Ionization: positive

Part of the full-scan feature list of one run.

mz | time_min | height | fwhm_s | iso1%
241.884 | 0.05 | 1.7e1 | 3 | -
142.963 | 0.08 | 1.5e1 | 5 | -
135.947 | 0.09 | 1.1e1 | 5 | -
112.959 | 0.11 | 1.4e1 | 8 | -
145.932 | 0.12 | 2.5e1 | 5 | -
156.967 | 0.13 | 9.9e0 | 7 | -
128.955 | 0.14 | 3.8e1 | 5 | -
142.968 | 0.15 | 1.5e1 | 10 | -
107.952 | 0.16 | 1.3e1 | 6 | -
118.947 | 0.17 | 1.1e1 | 5 | -
135.942 | 0.19 | 1.3e1 | 4 | -
145.933 | 0.21 | 3.8e1 | 10 | -
117.935 | 0.24 | 2.2e1 | 6 | -
241.891 | 0.27 | 1.5e1 | 8 | -
139.963 | 0.28 | 1.1e1 | 7 | -
139.024 | 0.28 | 9.5e0 | 5 | -
114.967 | 0.30 | 1.1e1 | 9 | -
111.030 | 0.32 | 1.1e1 | 4 | -
128.954 | 0.33 | 4.3e1 | 12 | -
135.951 | 0.34 | 1.8e1 | 4 | -
117.939 | 0.36 | 2.3e1 | 27 | -
142.964 | 0.39 | 1.7e1 | 10 | -
139.026 | 0.39 | 9.5e0 | 5 | -
118.944 | 0.40 | 1.3e1 | 7 | -
112.961 | 0.42 | 9.6e0 | 7 | -
130.969 | 0.44 | 4.9e1 | 17 | -
241.888 | 0.46 | 2.6e1 | 2 | -
258.888 | 0.47 | 1.7e1 | 5 | -
159.966 | 0.47 | 1.4e1 | 7 | -
135.945 | 0.50 | 1.7e1 | 6 | -
107.952 | 0.52 | 1.1e1 | 17 | -
186.957 | 0.53 | 2.5e1 | 7 | -
128.955 | 0.55 | 4.3e1 | 9 | -
303.880 | 0.55 | 1.2e1 | 4 | -
143.962 | 0.56 | 2.8e1 | 14 | -
111.026 | 0.56 | 9.1e0 | 8 | -
113.966 | 0.57 | 4.7e1 | 10 | -
117.934 | 0.57 | 2.4e1 | 7 | -
156.967 | 0.57 | 1.0e1 | 8 | -
112.958 | 0.58 | 1.3e1 | 5 | -
115.972 | 0.59 | 1.0e1 | 2 | -
145.961 | 0.60 | 1.1e1 | 2 | -
186.961 | 0.61 | 2.5e1 | 2 | -
262.859 | 0.61 | 1.4e1 | 5 | -
128.952 | 0.63 | 3.9e1 | 9 | -
195.914 | 0.63 | 1.0e1 | 4 | -
139.970 | 0.63 | 1.6e1 | 3 | -
128.956 | 0.65 | 3.6e1 | 3 | -
107.951 | 0.65 | 1.3e1 | 4 | -
130.968 | 0.67 | 4.2e1 | 6 | -
100.028 | 0.70 | 4.7e1 | 4 | -
528.876 | 0.70 | 3.7e1 | 3 | -
105.005 | 0.70 | 3.6e1 | 5 | -
610.892 | 0.70 | 3.3e1 | 4 | -
611.884 | 0.70 | 3.1e1 | 3 | -
115.992 | 0.70 | 2.9e1 | 3 | -
442.878 | 0.70 | 2.6e1 | 4 | -
583.896 | 0.70 | 2.4e1 | 3 | -
482.861 | 0.70 | 2.3e1 | 3 | -
243.013 | 0.70 | 2.2e1 | 3 | -
899.787 | 0.70 | 2.1e1 | 3 | 73
368.892 | 0.70 | 2.0e1 | 3 | -
259.915 | 0.70 | 1.3e1 | 4 | -
898.786 | 0.70 | 1.2e1 | 4 | -
524.905 | 0.71 | 4.7e1 | 4 | -
129.031 | 0.71 | 4.6e1 | 2 | -
232.927 | 0.71 | 4.3e1 | 2 | -
411.928 | 0.71 | 4.1e1 | 3 | -
133.002 | 0.71 | 3.5e1 | 3 | -
525.911 | 0.71 | 3.5e1 | 3 | -
483.858 | 0.71 | 3.0e1 | 4 | -
585.886 | 0.71 | 2.7e1 | 3 | -
149.958 | 0.71 | 2.4e1 | 2 | -
156.019 | 0.71 | 1.9e1 | 4 | -
153.037 | 0.71 | 1.7e1 | 2 | -
514.813 | 0.71 | 1.4e1 | 3 | -
676.799 | 0.71 | 1.2e1 | 4 | -
724.879 | 0.71 | 1.0e1 | 3 | -
513.814 | 0.71 | 1.0e1 | 3 | -
441.883 | 0.72 | 4.9e1 | 3 | -
674.818 | 0.72 | 4.1e1 | 3 | -
117.948 | 0.72 | 3.6e1 | 3 | -
285.902 | 0.72 | 3.3e1 | 3 | -
328.897 | 0.72 | 2.4e1 | 4 | -
233.925 | 0.72 | 2.2e1 | 4 | -
453.903 | 0.72 | 2.0e1 | 3 | -
784.810 | 0.72 | 1.8e1 | 3 | -
367.876 | 0.72 | 1.8e1 | 3 | -
329.897 | 0.72 | 1.4e1 | 4 | -
123.043 | 0.73 | 3.6e1 | 6 | -
116.987 | 0.73 | 2.7e1 | 4 | -
152.042 | 0.73 | 2.5e1 | 4 | -
426.826 | 0.78 | 4.8e1 | 2 | -
989.548 | 0.78 | 4.6e1 | 2 | -
949.559 | 0.79 | 4.6e1 | 2 | -
1410.353 | 0.79 | 4.3e1 | 2 | -
1434.348 | 0.79 | 3.8e1 | 2 | -
1419.347 | 0.79 | 3.4e1 | 3 | -
120.067 | 0.85 | 4.1e1 | 3 | -
598.147 | 0.85 | 1.4e1 | 4 | -
131.056 | 0.85 | 2.7e1 | 3 | -
322.970 | 0.85 | 2.5e1 | 2 | -
185.038 | 0.87 | 4.6e1 | 3 | -
118.087 | 0.87 | 3.3e1 | 5 | -
109.030 | 0.87 | 1.7e1 | 2 | -
203.053 | 0.88 | 4.4e1 | 5 | -
249.039 | 0.90 | 3.6e1 | 4 | -
161.096 | 0.93 | 3.9e1 | 4 | -
129.059 | 0.93 | 3.7e1 | 2 | -
134.047 | 0.93 | 3.4e1 | 9 | -
1054.325 | 0.94 | 4.9e1 | 2 | -
360.157 | 0.94 | 3.3e1 | 4 | -
1038.346 | 0.94 | 2.8e1 | 2 | 98
1044.392 | 0.94 | 2.6e1 | 2 | -
1580.000 | 0.94 | 2.4e1 | 3 | -
109.030 | 0.95 | 4.6e1 | 3 | -
204.088 | 0.95 | 3.5e1 | 4 | -
603.169 | 0.95 | 3.3e1 | 3 | -
219.101 | 0.95 | 3.0e1 | 2 | -
112.052 | 0.96 | 3.2e1 | 3 | -
174.078 | 0.96 | 4.9e1 | 2 | -
152.058 | 0.96 | 4.4e1 | 2 | -
542.135 | 0.96 | 3.9e1 | 4 | -
776.121 | 0.97 | 4.8e1 | 5 | -
531.069 | 0.98 | 4.3e1 | 6 | -
494.005 | 0.98 | 2.8e1 | 4 | -
157.013 | 0.98 | 2.5e1 | 4 | -
553.064 | 0.98 | 2.4e1 | 3 | -
433.025 | 0.98 | 1.7e1 | 7 | -
1201.234 | 0.99 | 2.7e1 | 3 | -
277.037 | 0.99 | 2.0e1 | 3 | -
175.117 | 0.99 | 8.1e0 | 2 | -
805.202 | 1.00 | 1.9e1 | 3 | -
519.005 | 1.00 | 1.8e1 | 5 | -
486.034 | 1.01 | 2.0e1 | 6 | -
128.956 | 1.01 | 9.9e0 | 3 | -
174.895 | 1.01 | 1.2e1 | 4 | -
495.016 | 1.02 | 4.8e1 | 5 | -
460.207 | 1.02 | 3.2e1 | 4 | -
532.065 | 1.02 | 1.3e1 | 4 | -
306.005 | 1.03 | 2.8e1 | 5 | -
233.987 | 1.03 | 1.2e1 | 3 | -
349.988 | 1.07 | 1.0e1 | 4 | -
189.954 | 1.07 | 8.1e0 | 3 | -
247.047 | 1.07 | 4.9e1 | 8 | -
158.960 | 1.07 | 1.3e1 | 4 | -
205.954 | 1.08 | 3.6e1 | 9 | -
143.958 | 1.09 | 1.2e1 | 4 | -
277.034 | 1.10 | 4.8e1 | 4 | -
157.015 | 1.10 | 2.9e1 | 6 | -
324.977 | 1.10 | 1.8e1 | 8 | -
322.973 | 1.11 | 3.7e1 | 6 | -
543.137 | 1.11 | 3.4e1 | 6 | -
334.967 | 1.11 | 2.2e1 | 5 | -
261.053 | 1.11 | 2.0e1 | 8 | -
321.965 | 1.12 | 3.4e1 | 4 | -
139.037 | 1.12 | 1.8e1 | 4 | -
361.996 | 1.12 | 2.0e1 | 7 | -
324.967 | 1.12 | 1.7e1 | 4 | -
130.970 | 1.12 | 1.5e1 | 5 | -
494.004 | 1.12 | 9.1e0 | 4 | -
369.004 | 1.13 | 9.1e0 | 4 | -
189.040 | 1.16 | 1.5e1 | 3 | -
115.041 | 1.16 | 1.4e1 | 9 | -
264.028 | 1.16 | 8.5e0 | 5 | -
260.973 | 1.17 | 9.1e0 | 5 | -
147.078 | 1.18 | 1.9e1 | 6 | -
129.024 | 1.19 | 1.1e1 | 4 | -
130.970 | 1.21 | 2.6e1 | 6 | -
247.047 | 1.23 | 2.5e1 | 5 | -
189.038 | 1.23 | 1.0e1 | 4 | -
495.021 | 1.23 | 1.0e1 | 6 | -
277.107 | 1.24 | 3.3e1 | 4 | -
382.082 | 1.24 | 2.1e1 | 6 | -
259.966 | 1.24 | 1.3e1 | 3 | -
141.962 | 1.25 | 4.6e1 | 15 | -
396.041 | 1.25 | 2.3e1 | 5 | -
148.063 | 1.25 | 1.6e1 | 6 | -
152.059 | 1.26 | 3.7e1 | 4 | -
261.047 | 1.26 | 1.6e1 | 5 | -
365.113 | 1.27 | 2.9e1 | 6 | -
159.959 | 1.27 | 1.2e1 | 3 | -
460.207 | 1.27 | 9.1e0 | 3 | -
128.952 | 1.28 | 3.5e1 | 17 | -
275.998 | 1.28 | 2.9e1 | 4 | -
117.939 | 1.28 | 1.2e1 | 11 | -
145.964 | 1.29 | 1.8e1 | 3 | -
157.017 | 1.29 | 1.3e1 | 11 | -
101.028 | 1.29 | 1.5e1 | 3 | -
143.960 | 1.29 | 1.4e1 | 6 | -
233.123 | 1.30 | 1.2e1 | 3 | -
217.133 | 1.31 | 3.8e1 | 3 | -
136.062 | 1.31 | 2.8e1 | 3 | -
112.050 | 1.31 | 2.2e1 | 2 | -
115.041 | 1.31 | 1.4e1 | 11 | -
346.969 | 1.31 | 1.0e1 | 5 | -
262.066 | 1.32 | 9.1e0 | 3 | -
247.042 | 1.33 | 2.4e1 | 6 | -
161.096 | 1.34 | 2.3e1 | 4 | -
124.041 | 1.34 | 1.9e1 | 3 | -
